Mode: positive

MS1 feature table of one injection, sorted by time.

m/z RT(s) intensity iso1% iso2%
582.544 1009 6.5e1 - -
635.572 1009 4.8e1 - -
670.588 1009 3.7e1 - -
684.590 1009 2.8e1 - -
623.455 1009 2.8e1 - -
729.622 1009 2.1e1 - -
780.650 1009 2.0e1 - -
608.557 1010 8.1e1 54 -
658.581 1010 4.8e1 - -
441.276 1010 4.1e1 - -
587.485 1010 3.4e1 - -
146.983 1010 2.4e1 - -
496.461 1010 2.4e1 - -
457.293 1010 2.0e1 - -
359.212 1010 1.6e1 - -
723.593 1010 1.6e1 - -
593.536 1010 5.2e1 - -
688.608 1010 3.8e1 - -
182.186 1010 3.1e1 - -
535.455 1010 2.6e1 - -
568.531 1011 7.2e1 - -
576.504 1011 6.0e1 - -
552.509 1011 5.4e1 - -
633.561 1011 4.9e1 - -
577.507 1011 4.7e1 - -
631.535 1011 4.3e1 - -
661.583 1011 3.8e1 - -
689.622 1011 2.4e1 - -
598.584 1011 2.3e1 - -
304.969 1011 1.9e1 - -
484.456 1011 1.9e1 - -
606.545 1011 9.2e1 - -
646.579 1011 6.4e1 - -
522.462 1011 4.4e1 - -
273.156 1011 4.3e1 - -
567.520 1011 4.1e1 - -
615.514 1011 3.5e1 - -
520.442 1011 2.9e1 - -
569.547 1011 2.5e1 - -
717.642 1011 2.2e1 - -
487.332 1011 2.2e1 - -
521.434 1011 2.0e1 - -
596.561 1012 7.8e1 40 -
621.557 1012 5.4e1 - -
548.479 1012 4.4e1 - -
684.569 1012 3.6e1 - -
629.518 1012 3.5e1 - -
659.569 1012 3.5e1 - -
714.634 1012 2.4e1 - -
566.524 1012 7.1e1 - -
548.469 1012 5.2e1 - -
534.452 1012 4.0e1 - -
575.486 1012 3.7e1 - -
640.520 1012 3.5e1 - -
229.136 1012 2.9e1 - -
518.427 1012 2.5e1 - -
217.102 1012 1.6e1 - -
620.566 1013 8.4e1 - -
662.602 1013 6.1e1 - -
538.496 1013 5.3e1 - -
524.485 1013 4.3e1 - -
563.478 1013 3.0e1 - -
632.553 1013 7.8e1 - -
564.502 1013 6.3e1 - -
718.633 1013 3.2e1 - -
519.433 1013 2.6e1 - -
496.454 1013 2.3e1 - -
236.964 1013 2.1e1 - -
648.591 1014 7.8e1 - -
660.586 1014 7.0e1 - -
604.534 1014 7.0e1 - -
674.601 1014 5.8e1 - -
588.506 1014 5.6e1 - -
692.618 1014 4.9e1 - -
158.966 1014 3.8e1 - -
532.439 1014 3.8e1 - -
535.468 1014 3.0e1 - -
559.450 1014 2.8e1 - -
547.460 1014 2.4e1 - -
634.571 1014 7.5e1 - -
622.567 1014 7.3e1 - -
522.465 1014 4.0e1 - -
553.504 1014 3.9e1 - -
129.993 1014 3.5e1 - -
508.448 1014 3.3e1 - -
226.945 1015 5.8e1 - -
643.536 1015 4.3e1 - -
547.453 1015 3.1e1 - -
575.478 1015 3.1e1 - -
539.495 1015 2.9e1 - -
525.468 1015 2.6e1 - -
102.131 1015 2.6e1 - -
469.895 1015 1.8e1 - -
628.522 1015 4.1e1 - -
716.650 1015 3.1e1 - -
712.606 1015 2.6e1 - -
653.625 1015 2.5e1 - -
523.454 1015 2.3e1 - -
511.456 1015 2.2e1 - -
592.531 1016 9.1e1 - -
552.504 1016 6.4e1 - -
610.579 1016 5.2e1 - -
602.505 1016 5.1e1 - -
658.560 1016 4.9e1 - -
672.576 1016 4.1e1 - -
540.516 1016 3.9e1 - -
656.568 1016 3.6e1 - -
581.536 1016 3.6e1 - -
642.552 1016 3.3e1 - -
657.549 1016 3.0e1 - -
556.533 1016 2.8e1 - -
636.591 1016 7.3e1 - -
607.540 1016 6.0e1 - -
704.619 1016 5.0e1 - -
560.468 1016 4.2e1 - -
670.575 1016 3.8e1 - -
577.509 1016 3.6e1 - -
534.458 1016 3.3e1 - -
498.458 1016 2.7e1 - -
494.417 1016 2.0e1 - -
506.431 1016 1.9e1 - -
485.320 1016 1.6e1 - -
401.914 1016 1.5e1 - -
618.538 1017 6.1e1 - -
644.552 1017 5.5e1 - -
785.602 1017 2.6e1 - -
545.425 1017 2.0e1 - -
497.441 1017 1.5e1 - -
664.611 1017 6.0e1 - -
508.442 1018 2.3e1 - -
585.463 1018 2.3e1 - -
487.326 1018 2.2e1 - -
102.095 1018 2.0e1 - -
304.955 1018 1.8e1 - -
442.274 1018 1.5e1 - -
146.983 1018 2.1e1 - -
698.599 1019 9.2e1 - -
629.522 1019 4.6e1 - -
679.514 1019 4.2e1 - -
672.590 1019 2.9e1 - -
173.131 1019 1.9e1 - -
341.007 1019 9.3e1 - -
341.356 1019 7.1e1 - -
212.193 1019 4.6e1 - -
575.363 1019 1.6e1 - -
374.283 1020 8.9e1 - -
962.481 1020 7.4e1 - -
392.292 1020 6.5e1 - -
390.280 1020 3.4e1 - -
221.174 1020 2.4e1 - -
1128.378 1020 1.9e1 - -
342.033 1020 7.7e1 - -
962.497 1020 7.7e1 - -
193.154 1020 5.5e1 - -
956.509 1020 4.1e1 - -
211.166 1020 3.7e1 - -
284.169 1021 6.9e1 - -
248.152 1021 2.5e1 - -
391.262 1021 2.3e1 - -
1027.465 1021 8.7e1 65 -
627.500 1021 2.9e1 - -
587.475 1021 2.4e1 - -
578.512 1022 6.9e1 - -
621.387 1022 4.4e1 - -
601.495 1022 3.2e1 - -
668.560 1022 2.7e1 - -
1127.364 1022 2.2e1 - -
688.603 1022 5.9e1 - -
625.510 1022 3.3e1 - -
539.492 1022 3.1e1 - -
967.444 1022 2.0e1 - -
593.536 1023 6.3e1 - -
540.506 1023 4.3e1 - -
549.474 1023 3.4e1 - -
1066.464 1023 3.0e1 87 -
571.443 1023 2.5e1 - -
531.425 1023 2.0e1 - -
606.544 1023 8.7e1 - -
588.500 1023 6.4e1 - -
615.494 1023 4.1e1 - -
520.439 1023 3.8e1 - -
551.492 1023 3.6e1 - -
528.506 1023 2.0e1 - -
853.381 1024 7.2e1 59 -
273.161 1024 4.9e1 - -
579.518 1024 4.8e1 - -
684.591 1024 4.5e1 - -
663.617 1024 3.8e1 - -
430.892 1024 3.0e1 - -
521.442 1024 2.9e1 - -
567.517 1024 5.3e1 - -
854.397 1024 4.9e1 - -
589.490 1024 4.7e1 - -
273.155 1024 4.6e1 - -
603.510 1024 4.5e1 - -
600.488 1024 4.2e1 - -
508.448 1024 3.8e1 - -
570.550 1024 3.8e1 - -
582.551 1025 8.4e1 - -
630.542 1025 6.8e1 - -
658.574 1025 5.8e1 65 -
609.556 1025 5.2e1 - -
546.460 1025 3.9e1 - -
935.430 1025 3.2e1 - -
860.540 1025 2.3e1 - -
625.482 1025 2.2e1 - -
610.566 1025 9.0e1 - -
564.504 1025 7.9e1 - -
635.561 1025 6.0e1 - -
420.289 1025 6.0e1 - -
510.459 1025 5.6e1 - -
583.543 1025 4.7e1 - -
563.491 1025 4.4e1 - -
321.296 1025 3.4e1 - -
717.640 1025 2.4e1 - -
740.620 1025 2.3e1 - -
466.396 1025 1.7e1 - -
149.025 1025 1.7e1 - -
562.491 1026 6.7e1 - -
747.463 1026 6.7e1 - -
595.555 1026 5.3e1 - -
686.598 1026 4.3e1 - -
801.508 1026 3.5e1 - -
667.632 1026 3.1e1 - -
1103.650 1026 2.8e1 - -
694.445 1026 9.0e1 - -
662.610 1026 8.7e1 - -
690.612 1026 7.7e1 - -
638.601 1026 7.5e1 54 -
742.434 1026 7.3e1 - -
526.493 1026 5.7e1 43 -
443.297 1026 5.4e1 - -
649.582 1026 5.0e1 - -
498.465 1026 3.3e1 - -
736.472 1026 3.3e1 - -
680.409 1026 3.2e1 - -
494.448 1026 2.9e1 - -
521.434 1026 2.5e1 - -
391.266 1026 2.2e1 - -
623.581 1027 6.5e1 - -
894.404 1027 3.3e1 - -
712.599 1027 3.3e1 - -
487.328 1027 2.7e1 - -
827.335 1027 2.2e1 - -
554.519 1027 7.7e1 34 -
538.493 1027 7.6e1 - -
675.588 1027 5.3e1 - -
637.586 1027 4.9e1 - -
654.554 1027 4.5e1 - -
670.572 1027 4.1e1 - -
597.555 1027 4.0e1 - -
748.450 1027 3.2e1 - -
399.283 1027 2.1e1 - -
391.255 1027 1.9e1 - -
607.545 1028 7.5e1 - -
621.559 1028 6.8e1 - -
534.463 1028 6.3e1 - -
577.498 1028 6.0e1 - -
702.627 1028 5.2e1 - -
718.650 1028 3.8e1 - -
695.435 1028 3.2e1 - -
854.387 1028 3.1e1 - -
678.621 1028 8.1e1 - -
672.576 1028 5.3e1 - -
657.544 1028 4.3e1 - -
601.485 1028 3.9e1 - -
484.451 1028 2.5e1 - -
217.097 1028 2.2e1 - -
616.524 1029 8.2e1 - -
646.579 1029 8.0e1 - -
576.504 1029 7.4e1 - -
672.582 1029 6.1e1 - -
631.541 1029 6.0e1 - -
645.550 1029 5.0e1 - -
182.187 1029 4.4e1 - -
627.509 1029 3.8e1 - -
532.433 1029 3.6e1 - -
689.627 1029 3.3e1 - -
713.584 1029 2.2e1 - -
752.654 1029 1.9e1 - -
493.412 1029 1.5e1 - -
197.974 1029 1.5e1 - -
650.602 1030 8.5e1 - -
617.528 1030 6.4e1 - -
574.485 1030 5.7e1 - -
600.499 1030 5.3e1 - -
700.597 1030 5.2e1 - -
641.524 1030 4.1e1 - -
710.611 1030 3.9e1 - -
698.596 1030 3.7e1 - -
542.510 1030 2.9e1 - -
557.427 1030 2.4e1 - -
619.541 1030 6.4e1 - -
623.571 1030 6.1e1 - -
524.481 1030 5.6e1 - -
647.567 1030 5.3e1 - -
430.887 1030 4.8e1 - -
215.118 1030 3.3e1 - -
715.628 1030 2.8e1 - -
504.399 1030 2.6e1 - -
770.645 1030 2.3e1 - -
543.402 1030 2.1e1 - -
652.610 1031 6.0e1 - -
614.504 1031 6.0e1 - -
575.493 1031 4.7e1 - -
547.456 1031 3.8e1 - -
679.653 1031 3.7e1 - -
746.696 1031 2.4e1 - -
513.481 1031 2.1e1 - -
491.398 1031 1.6e1 - -
550.491 1031 8.5e1 - -
676.615 1031 8.0e1 - -
413.246 1031 5.6e1 - -
420.300 1031 5.5e1 - -
654.593 1031 4.9e1 - -
732.655 1031 3.8e1 - -
599.475 1031 3.3e1 - -
487.324 1031 2.9e1 - -
650.591 1032 9.2e1 - -
536.477 1032 6.9e1 - -
579.518 1032 6.3e1 - -
635.573 1032 6.0e1 - -
615.497 1032 5.1e1 - -
730.640 1032 4.7e1 - -
558.451 1032 2.7e1 - -
103.961 1032 2.2e1 - -
497.459 1032 1.8e1 - -
660.586 1032 8.4e1 - -
605.530 1032 7.3e1 - -
656.553 1032 5.7e1 - -
628.521 1032 5.2e1 - -
589.500 1032 5.0e1 - -
629.530 1032 5.0e1 - -
362.902 1032 3.6e1 - -
575.372 1032 3.2e1 - -
509.455 1032 2.7e1 - -
507.430 1032 2.5e1 - -
528.506 1032 2.5e1 - -
466.406 1032 2.4e1 - -
566.517 1033 9.2e1 - -
610.566 1033 8.8e1 - -
562.484 1033 7.4e1 - -
563.478 1033 5.1e1 - -
671.554 1033 4.0e1 - -
546.458 1033 3.9e1 - -
586.494 1033 3.9e1 - -
673.586 1033 3.7e1 - -
508.903 1033 1.9e1 - -
664.613 1033 8.5e1 - -
421.304 1033 8.4e1 - -
591.512 1033 5.9e1 - -
553.510 1033 5.0e1 - -
716.635 1033 4.4e1 - -
480.416 1033 2.7e1 - -
566.528 1034 9.3e1 - -
676.603 1034 8.2e1 - -
568.532 1034 8.1e1 - -
538.485 1034 7.5e1 - -
158.964 1034 7.1e1 - -
627.512 1034 4.1e1 - -
657.559 1034 3.2e1 - -
527.496 1034 2.5e1 - -
566.849 1034 2.2e1 - -
605.836 1034 2.2e1 - -
743.640 1034 1.9e1 - -
462.816 1034 1.6e1 - -
631.527 1034 6.0e1 - -
670.562 1034 4.4e1 - -
705.629 1034 3.8e1 - -
535.454 1034 3.6e1 - -
186.147 1034 2.8e1 - -
745.659 1034 2.2e1 - -
513.464 1034 1.8e1 - -
616.521 1035 8.2e1 - -
550.483 1035 7.9e1 - -
554.516 1035 6.9e1 - -
524.479 1035 5.3e1 - -
720.637 1035 4.4e1 - -
572.473 1035 4.4e1 - -
726.622 1035 3.2e1 - -
304.957 1035 2.9e1 - -
326.862 1035 2.1e1 - -
711.643 1035 2.1e1 - -
470.437 1035 1.6e1 - -
662.597 1035 8.9e1 - -
576.498 1035 8.7e1 - -
602.511 1035 7.3e1 - -
692.630 1035 6.3e1 - -
574.492 1035 5.9e1 - -
710.603 1035 4.1e1 - -
520.439 1035 4.0e1 - -
613.497 1035 3.7e1 - -
598.468 1035 3.6e1 - -
693.658 1035 3.1e1 - -
498.863 1035 2.0e1 - -
961.489 1035 1.9e1 - -
593.529 1036 7.6e1 - -
643.538 1036 4.7e1 - -
556.522 1036 4.5e1 - -
508.442 1036 4.1e1 - -
